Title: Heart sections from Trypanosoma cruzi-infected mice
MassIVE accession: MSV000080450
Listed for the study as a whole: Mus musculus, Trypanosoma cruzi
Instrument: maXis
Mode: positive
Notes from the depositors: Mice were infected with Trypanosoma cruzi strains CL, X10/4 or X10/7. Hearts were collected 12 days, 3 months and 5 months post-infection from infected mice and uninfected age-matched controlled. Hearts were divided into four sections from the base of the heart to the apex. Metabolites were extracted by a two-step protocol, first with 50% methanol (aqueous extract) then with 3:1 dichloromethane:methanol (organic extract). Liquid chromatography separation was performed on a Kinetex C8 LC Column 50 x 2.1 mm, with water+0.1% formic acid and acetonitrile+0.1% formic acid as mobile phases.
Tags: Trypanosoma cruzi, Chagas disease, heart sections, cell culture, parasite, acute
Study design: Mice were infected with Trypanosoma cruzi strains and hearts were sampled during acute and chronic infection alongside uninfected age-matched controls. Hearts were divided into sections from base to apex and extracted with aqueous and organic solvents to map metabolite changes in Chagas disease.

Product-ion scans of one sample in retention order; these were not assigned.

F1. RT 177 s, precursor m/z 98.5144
{"Mz": [87.007, 96.012, 90.949, 95.014, 96.862],
 "ab": [100.00, 48.66, 37.35, 11.30, 11.30]}

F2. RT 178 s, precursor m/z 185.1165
{"Mz": [116.973, 136.955, 90.950, 113.965, 131.976, 98.974, 108.960, 132.976, 101.948, 128.946],
 "ab": [100.00, 43.29, 28.96, 28.96, 28.37, 28.08, 19.89, 18.71, 15.78, 15.78]}

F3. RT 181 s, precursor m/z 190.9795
{"Mz": [121.968, 123.976, 149.952, 135.108, 82.953, 118.944, 126.961, 88.969, 108.958, 118.041],
 "ab": [100.00, 19.76, 19.76, 15.41, 11.33, 10.75, 10.47, 10.17, 10.17, 9.88]}

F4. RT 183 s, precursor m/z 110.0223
{"Mz": [96.011, 87.006, 90.949, 105.016, 86.010, 90.907, 95.016, 106.016, 78.008, 85.006],
 "ab": [100.00, 51.81, 24.04, 18.75, 7.82, 7.54, 7.54, 6.48, 5.29, 4.23]}

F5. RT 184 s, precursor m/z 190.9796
{"Mz": [121.967, 123.965, 105.967, 118.966, 126.940, 116.967, 131.967, 133.959, 148.095, 149.941],
 "ab": [100.00, 54.05, 17.74, 13.44, 12.63, 12.10, 12.10, 11.83, 11.56, 11.29]}

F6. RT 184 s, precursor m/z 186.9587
{"Mz": [118.945, 90.950, 136.954, 154.966, 125.964, 113.966, 107.953, 97.971, 131.978, 122.963],
 "ab": [100.00, 91.80, 45.39, 45.04, 43.33, 42.31, 36.87, 28.66, 26.95, 23.89]}

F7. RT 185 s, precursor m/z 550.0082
{"Mz": [133.972, 151.981, 115.962, 90.951, 108.959, 247.926, 175.985, 129.990, 74.934, 92.948],
 "ab": [100.00, 45.90, 31.91, 31.30, 27.34, 23.71, 22.79, 22.50, 20.97, 20.67]}

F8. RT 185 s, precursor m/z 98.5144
{"Mz": [87.007, 96.012, 90.950, 95.015, 89.950, 88.955, 93.009],
 "ab": [100.00, 90.67, 75.63, 11.83, 8.96, 7.53, 6.45]}

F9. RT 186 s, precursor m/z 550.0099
{"Mz": [133.972, 90.949, 247.934, 74.937, 115.962, 263.951, 299.926, 108.962, 266.933, 175.993],
 "ab": [100.00, 70.21, 66.99, 57.23, 55.37, 38.60, 38.13, 37.21, 32.57, 29.30]}

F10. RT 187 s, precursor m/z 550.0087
{"Mz": [133.972, 115.962, 90.952, 247.933, 526.990, 95.012, 545.953, 299.936, 151.980, 113.966],
 "ab": [100.00, 79.83, 67.87, 62.40, 52.73, 44.51, 41.28, 36.23, 35.33, 33.03]}

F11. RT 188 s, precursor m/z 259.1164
{"Mz": [151.994, 108.972, 252.970, 187.064, 230.260, 192.055, 199.936, 207.065, 100.954],
 "ab": [100.00, 80.40, 64.70, 60.81, 50.98, 49.02, 49.02, 35.30, 21.57]}

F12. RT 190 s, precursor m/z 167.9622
{"Mz": [84.962, 120.981, 102.973, 116.964, 105.044, 123.084, 82.068, 152.987, 109.065, 112.039],
 "ab": [100.00, 32.42, 29.66, 28.74, 20.48, 13.15, 11.62, 10.40, 9.78, 9.17]}

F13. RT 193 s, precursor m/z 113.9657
{"Mz": [90.950, 108.962, 89.953, 113.966, 100.944],
 "ab": [100.00, 41.36, 5.12, 4.84, 4.28]}

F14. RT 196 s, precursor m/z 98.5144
{"Mz": [96.012, 87.006, 94.013, 84.031, 90.919, 85.005, 93.010, 90.952, 84.005, 93.110],
 "ab": [100.00, 62.45, 29.39, 20.00, 19.59, 14.70, 13.06, 12.66, 11.83, 4.49]}

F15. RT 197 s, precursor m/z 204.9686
{"Mz": [90.950, 108.961, 136.956, 118.945, 74.959, 134.978, 153.955, 107.952, 126.973, 154.966],
 "ab": [100.00, 83.45, 63.96, 29.81, 26.83, 25.20, 23.30, 23.03, 22.50, 21.95]}

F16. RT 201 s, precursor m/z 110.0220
{"Mz": [96.012, 87.006, 90.949, 95.014, 105.017, 99.950, 93.010, 75.000, 86.010, 97.952],
 "ab": [100.00, 65.62, 18.86, 16.78, 14.15, 12.07, 10.96, 7.35, 5.27, 4.44]}

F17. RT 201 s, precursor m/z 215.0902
{"Mz": [90.904, 215.087, 131.932, 108.915, 102.971, 126.925, 174.958, 118.077, 138.990, 114.024],
 "ab": [100.00, 70.56, 33.64, 27.56, 21.50, 21.50, 20.09, 17.76, 16.36, 15.89]}

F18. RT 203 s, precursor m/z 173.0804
{"Mz": [90.904, 108.916, 122.022, 149.943, 126.927, 97.013, 173.079, 167.953, 144.938, 125.963],
 "ab": [100.00, 82.23, 63.82, 58.89, 44.41, 28.30, 25.66, 24.34, 23.02, 21.39]}

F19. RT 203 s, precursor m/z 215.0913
{"Mz": [90.905, 131.932, 215.094, 126.922, 108.917, 151.941, 167.954, 92.897, 160.975, 210.928],
 "ab": [100.00, 45.90, 40.16, 28.27, 27.05, 22.13, 19.68, 18.03, 17.21, 17.21]}

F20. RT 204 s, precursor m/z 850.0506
{"Mz": [807.995, 245.939, 246.922, 563.964, 543.959, 254.973, 809.009, 175.994, 247.932, 149.951],
 "ab": [100.00, 15.55, 14.45, 12.66, 12.26, 11.77, 10.87, 10.67, 9.37, 8.87]}

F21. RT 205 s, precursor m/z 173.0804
{"Mz": [90.906, 149.942, 108.917, 126.924, 97.010, 122.020, 173.079, 167.951, 117.012, 92.016],
 "ab": [100.00, 42.72, 42.26, 34.86, 20.09, 18.02, 17.09, 15.71, 11.78, 11.55]}

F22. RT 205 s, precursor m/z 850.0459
{"Mz": [807.997, 245.941, 809.007, 675.987, 850.051, 451.956, 266.927, 563.980, 391.936, 171.012],
 "ab": [100.00, 29.17, 23.78, 15.75, 9.86, 9.75, 9.55, 9.45, 7.82, 7.32]}

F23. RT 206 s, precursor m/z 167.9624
{"Mz": [84.961, 97.068, 102.975, 113.964, 148.985, 143.996, 145.959, 136.958, 116.965, 120.985],
 "ab": [100.00, 14.62, 10.82, 10.82, 9.94, 9.36, 8.77, 8.48, 8.18, 7.60]}

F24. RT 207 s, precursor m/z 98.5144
{"Mz": [87.007, 96.011, 90.950, 84.005, 94.000, 94.070],
 "ab": [100.00, 79.49, 30.52, 24.73, 19.47, 8.42]}

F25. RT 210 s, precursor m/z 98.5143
{"Mz": [96.011, 90.950, 87.006, 95.016, 83.953, 86.002, 91.950, 83.997],
 "ab": [100.00, 51.07, 40.58, 25.73, 19.92, 17.03, 7.97, 5.44]}

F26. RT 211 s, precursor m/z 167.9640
{"Mz": [84.962, 90.949, 120.985, 134.977, 127.969, 139.987, 121.964, 97.007, 117.974, 144.989],
 "ab": [100.00, 32.93, 32.52, 19.92, 15.04, 15.04, 14.23, 13.82, 13.42, 13.42]}

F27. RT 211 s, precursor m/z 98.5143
{"Mz": [96.012, 90.949, 87.005, 88.959, 85.005, 75.000, 78.002],
 "ab": [100.00, 82.86, 37.13, 17.14, 13.93, 12.85, 12.50]}

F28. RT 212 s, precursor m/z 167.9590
{"Mz": [84.961, 116.969, 80.080, 95.087, 120.985, 122.106, 109.081, 113.966, 102.975, 97.032],
 "ab": [100.00, 25.00, 16.35, 13.46, 11.54, 11.54, 10.58, 10.58, 10.25, 9.94]}

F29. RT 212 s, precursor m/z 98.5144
{"Mz": [96.012, 87.006, 90.949, 93.011, 88.952],
 "ab": [100.00, 86.82, 84.52, 15.45, 8.64]}

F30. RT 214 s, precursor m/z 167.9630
{"Mz": [84.962, 102.972, 108.962, 120.985, 147.991, 80.947, 153.977, 107.932, 116.970, 103.958],
 "ab": [100.00, 26.07, 20.92, 18.63, 14.90, 14.33, 13.46, 11.75, 11.75, 9.74]}

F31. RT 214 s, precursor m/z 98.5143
{"Mz": [90.949, 96.012, 87.006, 91.953, 93.009, 81.071, 86.008, 95.015, 84.005, 88.953],
 "ab": [100.00, 95.61, 72.07, 47.07, 29.42, 27.93, 25.73, 23.54, 17.65, 12.50]}

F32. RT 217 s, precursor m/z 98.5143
{"Mz": [87.006, 90.950, 96.014, 76.001, 78.003, 85.010],
 "ab": [100.00, 94.04, 53.96, 24.76, 19.31, 16.33]}

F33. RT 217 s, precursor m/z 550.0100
{"Mz": [133.970, 115.963, 90.949, 247.931, 151.982, 108.961, 95.012, 265.949, 246.921, 74.934],
 "ab": [100.00, 73.10, 46.66, 46.00, 43.38, 23.66, 22.84, 21.69, 19.25, 18.43]}

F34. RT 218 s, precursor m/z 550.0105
{"Mz": [133.971, 247.935, 151.983, 90.950, 95.012, 115.960, 202.962, 108.960, 74.937, 113.965],
 "ab": [100.00, 63.23, 56.20, 43.97, 41.31, 27.76, 24.24, 21.57, 20.74, 18.90]}

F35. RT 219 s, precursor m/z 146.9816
{"Mz": [123.967, 133.962, 124.019, 80.996, 97.013, 90.950, 122.899, 100.957, 143.014, 142.025],
 "ab": [100.00, 16.60, 15.11, 13.83, 12.98, 11.70, 10.42, 8.72, 8.72, 7.23]}

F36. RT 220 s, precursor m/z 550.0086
{"Mz": [133.972, 90.950, 247.932, 115.963, 151.983, 95.013, 250.910, 108.959, 319.937, 175.990],
 "ab": [100.00, 33.94, 30.74, 25.07, 23.85, 21.72, 18.35, 15.30, 14.99, 13.31]}

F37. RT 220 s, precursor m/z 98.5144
{"Mz": [96.012, 87.009, 90.948, 86.881, 88.955, 89.951, 84.931, 78.000],
 "ab": [100.00, 47.78, 46.12, 23.33, 17.22, 14.44, 13.89, 6.67]}

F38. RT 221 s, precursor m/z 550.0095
{"Mz": [133.971, 247.933, 115.964, 90.949, 151.985, 74.935, 245.938, 185.951, 265.942, 108.960],
 "ab": [100.00, 52.05, 49.27, 44.43, 41.82, 35.50, 30.86, 28.44, 24.54, 24.35]}

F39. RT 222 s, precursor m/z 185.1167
{"Mz": [185.117, 90.950, 116.972, 131.976, 134.959, 74.936, 101.950, 118.945, 113.963, 174.990],
 "ab": [100.00, 25.15, 17.02, 10.50, 9.02, 8.58, 8.43, 8.43, 8.14, 7.84]}

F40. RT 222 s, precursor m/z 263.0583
{"Mz": [191.041, 90.949, 235.071, 134.974, 150.968, 148.952, 116.966, 108.958, 84.964, 154.965],
 "ab": [100.00, 58.11, 49.80, 45.24, 44.82, 33.62, 32.37, 30.71, 29.88, 29.88]}

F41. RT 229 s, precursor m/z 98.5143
{"Mz": [96.012, 90.949, 87.006, 76.001, 95.014, 85.026],
 "ab": [100.00, 80.62, 61.28, 14.39, 10.73, 10.21]}

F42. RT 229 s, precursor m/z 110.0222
{"Mz": [96.011, 87.006, 90.948, 105.015, 93.012, 86.011, 77.099, 75.001, 84.009],
 "ab": [100.00, 61.33, 14.48, 13.06, 9.56, 7.76, 5.20, 4.82, 4.16]}

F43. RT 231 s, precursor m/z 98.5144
{"Mz": [87.005, 96.012, 84.006, 90.949, 78.006, 88.956, 86.006],
 "ab": [100.00, 86.87, 38.65, 36.25, 20.32, 13.94, 4.38]}

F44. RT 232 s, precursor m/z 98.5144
{"Mz": [87.007, 96.012, 90.950, 86.011, 85.006, 93.005, 85.028, 91.950, 94.012, 95.016],
 "ab": [100.00, 73.10, 56.30, 18.88, 18.18, 16.78, 15.73, 15.73, 14.33, 12.94]}

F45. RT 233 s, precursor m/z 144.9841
{"Mz": [121.967, 122.022, 84.962, 144.985, 83.052, 117.005, 78.997, 131.962, 101.007, 123.963],
 "ab": [100.00, 25.27, 17.77, 12.22, 10.28, 8.61, 7.78, 7.78, 6.67, 6.67]}

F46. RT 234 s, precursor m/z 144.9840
{"Mz": [121.968, 99.005, 97.008, 131.089, 95.010, 81.072, 90.949, 102.951, 84.964, 136.952],
 "ab": [100.00, 34.11, 23.61, 14.43, 11.47, 9.51, 9.51, 9.18, 8.53, 8.53]}

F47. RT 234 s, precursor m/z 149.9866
{"Mz": [90.908, 122.021, 126.926, 97.010, 99.007, 145.004, 117.013, 80.993, 127.002, 124.974],
 "ab": [100.00, 70.90, 40.92, 32.06, 27.42, 21.09, 18.57, 16.46, 16.03, 14.34]}

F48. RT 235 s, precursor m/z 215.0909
{"Mz": [215.090, 90.906, 149.941, 167.952, 84.963, 191.152, 131.914, 154.945, 150.945, 185.933],
 "ab": [100.00, 87.11, 42.92, 42.07, 38.21, 18.46, 17.16, 17.16, 16.31, 15.45]}

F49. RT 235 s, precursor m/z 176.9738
{"Mz": [91.056, 153.960, 90.950, 115.979, 149.024, 131.002, 119.051, 133.962, 132.962, 147.932],
 "ab": [100.00, 38.01, 21.26, 19.01, 18.55, 16.28, 15.38, 14.93, 14.48, 14.48]}

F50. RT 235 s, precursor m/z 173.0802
{"Mz": [90.906, 108.917, 97.009, 126.928, 122.023, 118.911, 99.004, 150.015, 100.941, 167.027],
 "ab": [100.00, 55.13, 30.66, 24.67, 18.44, 17.33, 16.22, 12.67, 9.33, 8.45]}

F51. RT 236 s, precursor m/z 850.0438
{"Mz": [807.998, 808.995, 245.937, 675.977, 471.965, 693.992, 243.946, 129.100, 431.957, 201.970],
 "ab": [100.00, 16.35, 13.40, 11.51, 7.87, 6.40, 5.80, 5.71, 5.71, 5.54]}

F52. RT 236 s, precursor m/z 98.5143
{"Mz": [87.006, 96.009, 90.948, 93.000, 86.012, 88.955, 74.956],
 "ab": [100.00, 69.58, 63.18, 34.40, 32.79, 31.20, 27.20]}

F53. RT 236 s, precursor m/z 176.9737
{"Mz": [91.056, 86.006, 90.949, 125.968, 128.949, 79.000, 138.985, 107.911, 108.068, 118.851],
 "ab": [100.00, 50.59, 47.14, 29.27, 19.78, 15.21, 14.45, 14.06, 13.68, 13.68]}

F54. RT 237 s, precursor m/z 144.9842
{"Mz": [121.967, 122.029, 144.987, 102.971, 110.913, 97.009, 138.991, 123.964, 131.959, 132.958],
 "ab": [100.00, 15.27, 10.38, 10.09, 9.80, 8.36, 7.78, 7.20, 6.92, 6.05]}

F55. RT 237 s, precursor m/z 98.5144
{"Mz": [96.012, 87.006, 90.950, 93.010, 86.007, 95.012, 94.013, 82.031, 88.954],
 "ab": [100.00, 45.41, 29.54, 9.57, 8.76, 8.35, 8.15, 7.74, 5.70]}

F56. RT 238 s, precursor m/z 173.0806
{"Mz": [90.904, 108.916, 126.924, 92.902, 173.080, 107.952, 132.006, 149.942, 99.006, 167.951],
 "ab": [100.00, 38.96, 25.05, 13.92, 10.21, 10.10, 10.10, 9.48, 7.94, 7.84]}

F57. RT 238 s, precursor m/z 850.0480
{"Mz": [808.000, 245.936, 809.002, 850.041, 90.018, 299.923, 543.950, 175.990, 451.950, 675.977],
 "ab": [100.00, 20.59, 20.48, 14.93, 11.66, 10.46, 9.91, 9.37, 9.37, 8.72]}

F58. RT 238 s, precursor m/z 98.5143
{"Mz": [87.006, 96.012, 90.950, 93.011, 87.023, 74.984, 84.948, 89.080, 95.989],
 "ab": [100.00, 71.63, 47.61, 36.55, 20.19, 19.23, 17.31, 15.38, 8.65]}

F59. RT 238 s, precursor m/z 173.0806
{"Mz": [90.905, 108.915, 149.943, 131.934, 125.964, 173.080, 110.911, 144.938, 150.016, 117.012],
 "ab": [100.00, 42.36, 31.59, 21.35, 18.99, 16.31, 14.79, 9.24, 8.57, 8.23]}

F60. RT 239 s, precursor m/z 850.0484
{"Mz": [808.003, 809.000, 245.939, 675.986, 243.938, 175.988, 299.931, 185.952, 247.937, 676.986],
 "ab": [100.00, 19.87, 19.62, 19.10, 18.46, 16.28, 12.43, 11.41, 11.28, 10.00]}

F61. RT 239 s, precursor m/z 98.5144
{"Mz": [96.012, 87.006, 90.950, 97.013, 84.004, 93.010],
 "ab": [100.00, 57.86, 9.52, 8.09, 6.90, 6.90]}

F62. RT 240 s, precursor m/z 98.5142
{"Mz": [90.950, 96.011, 87.005, 84.006, 87.033, 89.900, 77.002, 86.006, 74.958],
 "ab": [100.00, 86.08, 70.70, 17.58, 16.11, 14.28, 13.55, 13.55, 10.99]}

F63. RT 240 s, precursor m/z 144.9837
{"Mz": [121.968, 98.953, 131.961, 81.104, 144.985, 77.942, 117.012, 90.909, 116.967],
 "ab": [100.00, 16.03, 14.40, 9.51, 8.70, 8.15, 8.15, 7.34, 5.98]}

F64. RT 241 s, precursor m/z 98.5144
{"Mz": [96.012, 87.006, 90.950, 88.953, 91.952, 75.000, 94.004, 96.111, 97.009, 86.009],
 "ab": [100.00, 97.85, 60.16, 18.86, 18.15, 16.72, 15.31, 14.23, 12.82, 11.03]}

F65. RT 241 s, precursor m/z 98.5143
{"Mz": [96.012, 87.007, 90.950, 88.951, 86.043, 93.012, 74.955, 89.951],
 "ab": [100.00, 92.97, 51.27, 26.12, 25.12, 19.09, 12.06, 11.56]}

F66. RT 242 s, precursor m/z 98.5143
{"Mz": [87.006, 96.010, 90.948, 84.006, 88.953, 86.007, 95.012],
 "ab": [100.00, 90.92, 84.67, 53.96, 28.42, 17.04, 16.48]}

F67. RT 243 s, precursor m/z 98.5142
{"Mz": [96.011, 90.950, 86.993, 92.004, 89.965, 88.959, 84.004, 74.998, 92.964],
 "ab": [100.00, 58.89, 25.76, 17.79, 15.03, 13.81, 12.88, 10.74, 8.59]}

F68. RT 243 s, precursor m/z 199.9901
{"Mz": [90.949, 146.965, 128.952, 125.966, 123.945, 114.972, 79.059, 132.958, 153.960, 97.008],
 "ab": [100.00, 71.34, 64.01, 33.45, 21.66, 19.42, 17.83, 16.56, 16.56, 15.92]}

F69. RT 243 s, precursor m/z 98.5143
{"Mz": [96.011, 90.948, 87.007, 86.009, 87.947, 91.952],
 "ab": [100.00, 56.20, 49.02, 11.98, 7.41, 5.45]}

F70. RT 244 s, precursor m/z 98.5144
{"Mz": [96.012, 87.007, 90.949, 95.015, 86.009, 84.006, 74.953, 92.949],
 "ab": [100.00, 83.01, 47.49, 35.91, 29.35, 16.99, 13.51, 13.12]}

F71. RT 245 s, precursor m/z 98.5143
{"Mz": [87.006, 90.949, 96.013, 93.011, 95.015, 77.999, 87.030, 84.006, 89.949, 94.028],
 "ab": [100.00, 75.54, 68.36, 37.13, 30.37, 18.57, 17.72, 15.19, 14.34, 11.40]}

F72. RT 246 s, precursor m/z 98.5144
{"Mz": [96.011, 90.948, 87.007, 74.999, 93.008, 86.008, 91.949, 88.952, 95.015],
 "ab": [100.00, 32.79, 27.98, 10.32, 9.86, 8.26, 7.34, 5.96, 5.96]}

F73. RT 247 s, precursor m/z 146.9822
{"Mz": [123.965, 97.008, 133.961, 111.974, 81.048, 98.996, 90.987, 124.973, 137.024, 103.005],
 "ab": [100.00, 40.58, 29.96, 23.67, 21.25, 16.91, 16.43, 15.94, 14.98, 14.49]}

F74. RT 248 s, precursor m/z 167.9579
{"Mz": [84.962, 138.994, 87.046, 134.978, 85.951, 104.959, 134.058, 120.985, 105.967, 116.988],
 "ab": [100.00, 33.47, 15.86, 15.86, 15.42, 15.42, 15.42, 14.98, 14.54, 13.66]}

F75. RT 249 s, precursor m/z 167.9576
{"Mz": [84.960, 120.984, 102.972, 119.957, 144.965, 121.971, 118.910, 125.075, 148.976, 126.928],
 "ab": [100.00, 20.23, 12.14, 10.98, 10.69, 8.96, 8.67, 8.67, 8.67, 8.38]}

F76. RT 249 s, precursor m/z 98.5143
{"Mz": [96.012, 90.951, 87.005, 84.006],
 "ab": [100.00, 52.54, 32.96, 9.68]}

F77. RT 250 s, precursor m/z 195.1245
{"Mz": [135.044, 107.052, 92.905, 143.924, 105.048, 166.947, 77.042, 120.045, 184.964, 84.930],
 "ab": [100.00, 65.38, 17.83, 17.57, 14.21, 9.30, 8.78, 8.78, 8.01, 7.75]}

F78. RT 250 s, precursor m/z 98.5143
{"Mz": [96.012, 90.950, 87.007, 93.009, 88.951, 74.938, 91.959, 74.999, 90.999],
 "ab": [100.00, 88.82, 65.19, 12.40, 11.20, 9.60, 8.00, 4.80, 4.40]}

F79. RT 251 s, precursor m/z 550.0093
{"Mz": [133.974, 247.936, 90.950, 74.935, 526.996, 151.986, 95.012, 250.912, 108.959, 115.963],
 "ab": [100.00, 96.68, 59.81, 45.75, 40.16, 39.97, 33.74, 29.81, 28.78, 27.12]}

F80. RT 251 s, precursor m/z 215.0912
{"Mz": [90.906, 149.944, 215.092, 131.933, 112.039, 79.023, 126.924, 151.946, 151.029, 113.023],
 "ab": [100.00, 87.06, 33.13, 25.90, 19.27, 18.68, 16.87, 14.16, 13.55, 11.15]}

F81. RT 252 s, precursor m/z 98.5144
{"Mz": [96.012, 87.005, 90.950, 84.005, 91.949, 93.012, 78.002, 89.939],
 "ab": [100.00, 71.92, 49.54, 35.35, 21.75, 15.10, 9.06, 5.74]}

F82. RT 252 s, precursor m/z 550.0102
{"Mz": [133.971, 247.934, 90.950, 115.962, 151.983, 185.952, 321.933, 74.936, 319.939, 248.917],
 "ab": [100.00, 59.86, 58.64, 56.15, 43.99, 23.78, 18.76, 18.63, 18.49, 18.36]}

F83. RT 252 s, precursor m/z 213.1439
{"Mz": [129.050, 113.019, 90.905, 213.145, 126.927, 149.940, 79.022, 108.917, 84.964, 131.028],
 "ab": [100.00, 80.91, 75.68, 56.93, 30.15, 29.83, 28.30, 25.22, 24.93, 21.53]}

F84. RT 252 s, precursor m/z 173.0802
{"Mz": [90.906, 149.944, 131.931, 108.915, 126.926, 122.020, 84.960, 144.935, 173.083, 150.976],
 "ab": [100.00, 51.90, 48.29, 31.91, 28.93, 21.70, 21.48, 18.73, 15.53, 12.77]}

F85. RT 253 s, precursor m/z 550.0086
{"Mz": [133.972, 151.984, 115.962, 247.933, 90.950, 526.996, 265.950, 175.991, 250.917, 245.934],
 "ab": [100.00, 44.56, 44.26, 38.11, 31.18, 28.52, 21.11, 18.42, 18.12, 17.64]}

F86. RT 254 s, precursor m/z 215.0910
{"Mz": [90.904, 149.942, 215.092, 108.916, 79.025, 131.932, 167.951, 110.916, 133.934, 92.905],
 "ab": [100.00, 54.44, 53.17, 32.06, 31.23, 30.81, 27.00, 25.32, 23.21, 21.94]}

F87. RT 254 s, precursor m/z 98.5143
{"Mz": [96.012, 90.951, 87.008, 93.011, 84.000, 88.954, 95.996, 80.943, 77.998, 91.948],
 "ab": [100.00, 85.01, 71.92, 25.00, 17.31, 15.00, 13.46, 10.77, 10.38, 6.54]}

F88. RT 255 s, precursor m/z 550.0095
{"Mz": [133.972, 115.963, 151.982, 247.932, 321.926, 90.949, 246.922, 320.923, 131.977, 526.991],
 "ab": [100.00, 79.39, 66.60, 60.21, 32.91, 26.20, 24.44, 23.33, 19.17, 18.05]}

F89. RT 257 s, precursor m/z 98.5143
{"Mz": [87.006, 96.010, 90.950, 84.002, 93.007, 91.951, 81.938],
 "ab": [100.00, 55.91, 54.44, 12.96, 11.48, 9.63, 7.78]}

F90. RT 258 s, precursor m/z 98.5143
{"Mz": [96.012, 90.949, 87.005, 86.012, 88.953, 81.936, 89.952],
 "ab": [100.00, 84.13, 77.29, 15.37, 11.95, 10.24, 4.88]}

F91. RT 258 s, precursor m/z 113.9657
{"Mz": [90.950, 108.961, 100.945],
 "ab": [100.00, 50.63, 13.28]}

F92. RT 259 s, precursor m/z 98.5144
{"Mz": [87.007, 96.012, 86.009, 90.950, 87.122, 86.927, 75.004, 78.002, 94.008],
 "ab": [100.00, 46.04, 21.40, 15.81, 11.86, 9.53, 8.84, 7.44, 6.05]}

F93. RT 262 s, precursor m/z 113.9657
{"Mz": [90.950, 108.960, 100.945, 113.965],
 "ab": [100.00, 52.25, 11.39, 5.24]}

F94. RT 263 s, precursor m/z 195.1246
{"Mz": [107.051, 135.044, 150.976, 79.054, 105.048, 146.936, 97.066, 150.049, 118.070, 128.923],
 "ab": [100.00, 97.75, 37.67, 21.97, 21.97, 17.93, 17.49, 16.59, 16.14, 15.70]}

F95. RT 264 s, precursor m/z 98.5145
{"Mz": [96.012, 90.950, 87.009, 93.011, 77.004, 86.034, 89.017, 87.937, 86.006],
 "ab": [100.00, 74.41, 33.33, 13.06, 10.67, 10.67, 9.60, 8.26, 4.00]}

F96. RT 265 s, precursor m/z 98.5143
{"Mz": [96.013, 87.008, 90.949, 93.029],
 "ab": [100.00, 72.75, 55.81, 4.76]}

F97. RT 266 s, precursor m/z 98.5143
{"Mz": [96.011, 87.007, 90.953, 86.013, 89.958],
 "ab": [100.00, 31.67, 13.99, 7.71, 5.79]}

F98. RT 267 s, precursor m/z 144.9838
{"Mz": [121.969, 97.012, 84.961, 80.946, 136.957, 119.006, 87.047, 120.960, 99.000, 102.973],
 "ab": [100.00, 11.90, 10.64, 8.98, 8.98, 7.51, 7.31, 6.68, 6.05, 5.64]}

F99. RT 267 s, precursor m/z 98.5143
{"Mz": [87.007, 96.012, 90.951, 95.016, 93.010],
 "ab": [100.00, 79.88, 32.98, 14.75, 11.80]}

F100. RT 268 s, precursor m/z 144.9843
{"Mz": [121.969, 97.010, 99.005, 95.009, 84.964, 98.950, 132.999, 110.960, 114.967, 117.015],
 "ab": [100.00, 17.54, 11.50, 8.77, 7.21, 6.63, 6.24, 5.85, 4.87, 4.48]}

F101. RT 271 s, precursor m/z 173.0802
{"Mz": [90.906, 149.940, 131.932, 126.926, 144.937, 122.021, 173.082, 84.961, 108.914, 119.009],
 "ab": [100.00, 33.13, 25.46, 24.69, 22.85, 13.20, 9.81, 8.89, 8.89, 8.89]}

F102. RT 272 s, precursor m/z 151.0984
{"Mz": [90.906, 118.910, 133.035, 98.975, 144.931, 117.017, 108.920, 146.955, 97.011, 122.020],
 "ab": [100.00, 27.05, 23.67, 23.19, 21.25, 18.36, 17.40, 16.91, 15.94, 15.94]}

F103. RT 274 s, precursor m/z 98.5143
{"Mz": [96.012, 90.949, 87.007, 95.013, 86.007, 94.013, 90.027, 88.953, 75.998, 92.965],
 "ab": [100.00, 75.68, 65.48, 28.88, 26.05, 24.29, 16.91, 14.78, 11.97, 11.62]}

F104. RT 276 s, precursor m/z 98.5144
{"Mz": [90.949, 87.008, 96.012, 84.004, 92.887, 94.007, 78.003, 93.009],
 "ab": [100.00, 92.43, 77.54, 23.90, 12.54, 10.50, 10.21, 8.45]}

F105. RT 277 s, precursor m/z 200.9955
{"Mz": [90.950, 108.961, 128.951, 125.965, 158.966, 146.962, 107.951, 134.980, 140.963, 125.944],
 "ab": [100.00, 78.56, 60.69, 42.41, 26.34, 24.55, 24.11, 21.88, 21.88, 17.41]}

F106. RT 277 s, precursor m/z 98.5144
{"Mz": [96.012, 87.005, 90.948, 95.014, 84.005, 94.012, 85.002, 81.940, 84.047],
 "ab": [100.00, 80.66, 79.98, 53.32, 37.33, 30.66, 20.67, 16.66, 12.67]}

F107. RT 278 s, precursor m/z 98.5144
{"Mz": [96.011, 87.006, 90.947, 86.010, 86.982, 84.005, 88.008, 91.948, 79.024],
 "ab": [100.00, 84.03, 58.69, 22.22, 11.68, 10.25, 9.97, 8.83, 8.54]}

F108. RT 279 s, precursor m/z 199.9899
{"Mz": [90.950, 148.981, 128.951, 153.958, 91.960, 114.974, 158.963, 89.945, 117.937, 141.957],
 "ab": [100.00, 66.50, 61.72, 54.35, 34.79, 33.47, 30.86, 29.57, 26.51, 22.61]}

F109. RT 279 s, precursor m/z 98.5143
{"Mz": [96.012, 87.006, 90.949, 95.015, 93.011, 93.959, 86.008],
 "ab": [100.00, 78.17, 68.36, 13.88, 9.80, 5.92, 5.51]}

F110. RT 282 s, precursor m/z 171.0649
{"Mz": [90.905, 108.917, 97.008, 131.977, 88.909, 113.974, 107.000, 148.980, 149.946, 126.931],
 "ab": [100.00, 32.40, 31.81, 16.76, 13.92, 13.64, 13.07, 12.78, 11.65, 11.36]}

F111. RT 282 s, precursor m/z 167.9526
{"Mz": [84.963, 94.996, 148.974, 149.994, 109.035, 126.079, 85.947, 101.932, 115.947, 157.005],
 "ab": [100.00, 15.11, 14.73, 14.34, 13.56, 13.56, 13.18, 11.24, 10.08, 9.69]}

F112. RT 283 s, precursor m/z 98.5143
{"Mz": [90.950, 96.013, 87.006, 86.011, 93.092, 94.011, 88.953, 91.950, 93.008, 97.011],
 "ab": [100.00, 94.87, 62.99, 20.51, 16.85, 13.55, 13.18, 10.99, 10.99, 5.13]}

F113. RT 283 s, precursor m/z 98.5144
{"Mz": [87.007, 96.012, 90.949, 86.008, 91.948, 95.015],
 "ab": [100.00, 35.30, 33.01, 23.44, 5.61, 5.44]}

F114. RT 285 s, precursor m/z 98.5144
{"Mz": [96.012, 90.950, 87.007, 84.005, 88.955, 95.014, 89.943],
 "ab": [100.00, 90.72, 82.08, 19.10, 17.91, 10.45, 6.87]}

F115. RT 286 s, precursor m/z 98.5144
{"Mz": [87.006, 96.012, 90.950, 84.006, 88.006, 77.005, 86.951],
 "ab": [100.00, 79.69, 37.40, 21.14, 10.36, 9.35, 6.30]}

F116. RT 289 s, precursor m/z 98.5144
{"Mz": [96.012, 90.950, 87.008, 93.014, 86.007, 96.123, 91.960, 96.064],
 "ab": [100.00, 62.40, 35.74, 17.98, 8.47, 6.40, 5.37, 5.37]}

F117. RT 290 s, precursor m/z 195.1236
{"Mz": [107.051, 135.046, 151.075, 136.959, 112.995, 90.951, 127.937, 142.977, 110.912, 105.045],
 "ab": [100.00, 72.17, 20.00, 19.60, 19.21, 16.08, 16.08, 15.30, 13.72, 13.33]}

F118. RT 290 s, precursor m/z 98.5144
{"Mz": [96.011, 87.006, 90.951, 86.011, 88.954, 95.013, 84.005, 85.005, 74.940, 93.011],
 "ab": [100.00, 80.81, 42.26, 16.72, 13.90, 13.02, 12.85, 8.80, 6.69, 6.16]}
